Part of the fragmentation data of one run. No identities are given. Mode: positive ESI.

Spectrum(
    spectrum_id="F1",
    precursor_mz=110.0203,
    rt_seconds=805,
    peak_list={
    99.0140: 1,
    96.0098: 8,
    90.9482: 4,
    87.0046: 100,
    82.0658: 2,
    77.9994: 11,
    72.9378: 4
}
)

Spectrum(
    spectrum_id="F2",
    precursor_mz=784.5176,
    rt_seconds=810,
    peak_list={
    184.0734: 100,
    153.0910: 1,
    149.0962: 3,
    125.0963: 4,
    125.0000: 13,
    123.0806: 1,
    107.0859: 3,
    104.1074: 1,
    98.9846: 1,
    86.0970: 21,
    71.0736: 1
}
)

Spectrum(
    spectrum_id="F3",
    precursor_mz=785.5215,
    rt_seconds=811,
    peak_list={
    185.0769: 13,
    184.0734: 100,
    149.0962: 2,
    125.0963: 3,
    125.0000: 12,
    123.0807: 1,
    107.0859: 2,
    104.1075: 1,
    98.9845: 1,
    87.1002: 3,
    86.0970: 21,
    71.0736: 1
}
)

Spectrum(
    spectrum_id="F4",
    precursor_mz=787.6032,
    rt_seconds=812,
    peak_list={
    787.6096: 2,
    186.0780: 3,
    185.0770: 15,
    184.0735: 100,
    125.0001: 12,
    104.1073: 2,
    98.9847: 1,
    87.1003: 3,
    86.0970: 21,
    71.0737: 1
}
)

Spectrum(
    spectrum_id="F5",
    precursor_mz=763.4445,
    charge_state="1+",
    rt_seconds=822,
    peak_list={
    763.4503: 100,
    745.4402: 14,
    701.4460: 14,
    386.8013: 6,
    184.0736: 6,
    169.1026: 5,
    150.9002: 5,
    123.0420: 7,
    109.1018: 6,
    99.0474: 5,
    95.0859: 7
}
)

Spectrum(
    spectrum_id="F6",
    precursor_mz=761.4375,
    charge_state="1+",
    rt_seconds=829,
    peak_list={
    745.4496: 100,
    714.7980: 33,
    701.4457: 97,
    517.2900: 28,
    317.2181: 28,
    299.8112: 30,
    217.2104: 23,
    208.1126: 27,
    139.8542: 25,
    133.1540: 23,
    109.1014: 32,
    83.0612: 25
}
)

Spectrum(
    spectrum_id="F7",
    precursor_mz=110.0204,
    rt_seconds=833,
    peak_list={
    110.0205: 2,
    96.0099: 10,
    93.0046: 1,
    90.9481: 4,
    87.0046: 100,
    82.0658: 3,
    77.9993: 9,
    72.9378: 3
}
)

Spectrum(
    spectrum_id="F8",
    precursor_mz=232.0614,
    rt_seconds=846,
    peak_list={
    232.0614: 76,
    191.0674: 1,
    190.9927: 100,
    147.0031: 4,
    144.9937: 11,
    140.0704: 2
}
)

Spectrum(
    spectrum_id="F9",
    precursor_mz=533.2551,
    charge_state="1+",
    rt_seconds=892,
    peak_list={
    533.2561: 100,
    515.2446: 45,
    515.1683: 2,
    505.2588: 5,
    500.2193: 9,
    487.2510: 3,
    485.1974: 4,
    471.2553: 2,
    471.1839: 3,
    461.2312: 2,
    455.2209: 2,
    444.4470: 2,
    442.2197: 2,
    435.9448: 2,
    330.2182: 4,
    329.2144: 2,
    251.1255: 2,
    210.9403: 2,
    197.0797: 2,
    195.0996: 3,
    144.0191: 4,
    143.0162: 20,
    137.0576: 2,
    123.0422: 4,
    121.9668: 2,
    115.0219: 6,
    97.1017: 2,
    89.0063: 6,
    73.0294: 2
}
)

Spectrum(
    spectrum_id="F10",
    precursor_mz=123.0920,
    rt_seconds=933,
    peak_list={
    123.0918: 9,
    102.0342: 1,
    100.0247: 2,
    91.0284: 1,
    88.0237: 24,
    85.0184: 1,
    80.0164: 1,
    79.0185: 100,
    70.0132: 28
}
)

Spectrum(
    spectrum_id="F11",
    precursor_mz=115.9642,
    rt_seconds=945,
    peak_list={
    115.9643: 10,
    110.9589: 8,
    98.0604: 4,
    93.0371: 13,
    92.9995: 2,
    92.9486: 25,
    88.0763: 3,
    88.0479: 1,
    85.0289: 2,
    75.0266: 3,
    74.9382: 35,
    74.0606: 4,
    72.0285: 3,
    71.0498: 2,
    70.0658: 100
}
)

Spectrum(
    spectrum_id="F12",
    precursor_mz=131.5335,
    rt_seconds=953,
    peak_list={
    126.9613: 4,
    125.9611: 53,
    122.0194: 17,
    116.9725: 7,
    115.9643: 26,
    113.9639: 17,
    111.0206: 4,
    108.9586: 9,
    108.9511: 2,
    107.9508: 28,
    106.0153: 3,
    100.0142: 2,
    99.0037: 9,
    97.0100: 61,
    90.9482: 22,
    90.9037: 5,
    89.9404: 13,
    88.0048: 100,
    87.0046: 2,
    86.0970: 43,
    86.0606: 4,
    85.0483: 1,
    79.0184: 2,
    78.9994: 2,
    73.9383: 1,
    72.9378: 36,
    72.0814: 1,
    71.9300: 33,
    71.0499: 3
}
)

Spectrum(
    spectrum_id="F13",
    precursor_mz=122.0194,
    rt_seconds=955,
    peak_list={
    122.0194: 17,
    97.0288: 1,
    97.0081: 5,
    88.0237: 41,
    79.0185: 100,
    78.9981: 1,
    70.0133: 21
}
)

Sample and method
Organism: Streptomyces clavuligerus
Strain: ATCC 27064
Project: Streptomyces clavuligerus Lab
Repository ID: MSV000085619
